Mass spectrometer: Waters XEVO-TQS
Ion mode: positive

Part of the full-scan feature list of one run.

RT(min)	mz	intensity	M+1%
8.89	144.509	1.3e8	-
8.89	575.627	1.3e8	-
8.89	848.421	1.3e8	-
8.89	848.550	1.3e8	-
8.89	848.678	1.3e8	-
8.89	848.742	1.3e8	-
8.89	146.622	1.3e8	-
8.89	145.213	1.3e8	-
8.89	575.691	1.3e8	-
8.89	577.291	1.3e8	-
8.89	577.419	1.3e8	-
8.89	577.355	1.3e8	-
8.89	849.574	1.3e8	-
8.89	577.483	1.3e8	-
8.89	577.227	1.3e8	-
8.89	577.612	1.2e8	-
8.89	576.971	1.2e8	-
8.89	577.676	1.1e8	-
8.92	146.814	1.3e8	-
8.92	788.115	1.3e8	-
8.92	144.445	1.3e8	-
8.92	575.563	1.3e8	-
8.92	848.806	1.3e8	-
8.92	848.614	1.3e8	-
8.92	145.341	1.3e8	-
8.92	788.755	1.3e8	-
8.92	146.750	1.3e8	-
8.92	146.686	1.3e8	-
8.92	846.565	1.3e8	-
8.92	846.629	1.3e8	-
8.92	574.987	1.3e8	-
8.92	577.547	1.2e8	-
8.92	846.245	1.2e8	-
8.92	577.740	1.0e8	-
8.92	602.453	1.0e8	-
8.92	601.492	9.9e7	-
8.92	601.236	9.8e7	-
8.92	601.364	9.8e7	-
8.92	602.645	9.7e7	-
8.92	601.428	9.7e7	-
8.96	683.953	1.3e8	-
8.96	684.017	1.3e8	-
8.96	684.081	1.3e8	-
8.96	684.145	1.3e8	-
8.96	684.209	1.3e8	-
8.96	684.273	1.3e8	-
8.96	684.337	1.3e8	-
8.96	575.179	1.3e8	-
8.96	575.051	1.3e8	-
8.96	684.401	1.3e8	-
8.96	684.657	1.3e8	-
8.96	684.529	1.3e8	-
8.96	684.785	1.3e8	-
8.96	684.721	1.3e8	-
8.96	684.593	1.3e8	-
8.96	684.849	1.3e8	-
8.96	684.977	1.2e8	-
8.96	685.169	1.2e8	-
8.96	685.041	1.1e8	-
8.96	685.105	1.1e8	-
8.96	602.516	1.1e8	-
8.96	685.233	1.1e8	-
8.96	602.580	1.1e8	-
8.96	602.324	1.0e8	-
8.96	685.297	1.0e8	-
8.96	602.388	1.0e8	-
8.96	685.361	1.0e8	-
8.96	685.681	9.8e7	-
8.99	575.755	1.3e8	-
8.99	575.115	1.3e8	-
8.99	683.825	1.3e8	-
8.99	683.889	1.3e8	-
8.99	575.819	1.3e8	-
8.99	684.465	1.3e8	-
8.99	684.913	1.3e8	-
8.99	683.761	1.2e8	-
8.99	575.883	1.2e8	-
8.99	683.697	1.1e8	-
8.99	685.937	1.1e8	-
8.99	685.809	1.0e8	-
8.99	574.923	1.0e8	-
8.99	685.745	9.6e7	-
8.99	685.873	9.6e7	-
9.06	359.666	1.3e8	-
9.06	361.523	1.3e8	-
9.06	269.573	1.2e8	-
9.06	269.637	1.2e8	-
9.06	576.139	1.1e8	-
9.06	576.203	1.1e8	-
9.06	269.701	1.0e8	-
9.09	359.730	1.3e8	-
9.09	269.061	1.3e8	-
9.09	268.997	1.3e8	-
9.09	269.317	1.3e8	-
9.09	269.125	1.3e8	-
9.09	269.189	1.3e8	-
9.09	269.253	1.3e8	-
9.09	268.869	1.3e8	-
9.09	269.381	1.3e8	-
9.09	268.933	1.3e8	-
9.09	269.445	1.3e8	-
9.09	269.509	1.1e8	-
9.09	147.390	1.1e8	-
9.09	576.267	1.0e8	-
9.13	145.405	1.3e8	-
9.13	576.075	1.2e8	-
9.13	575.947	1.2e8	-
9.16	360.434	1.3e8	-
9.16	147.326	1.2e8	-
9.16	145.469	1.2e8	-
9.19	144.637	1.3e8	-
9.19	146.558	1.3e8	-
9.19	145.277	1.3e8	-
9.19	147.262	1.3e8	-
9.19	146.494	1.2e8	-
9.19	361.843	1.1e8	-
9.23	144.573	1.3e8	-
9.26	268.805	1.2e8	-
9.26	268.741	9.9e7	-
9.30	815.963	1.3e8	-
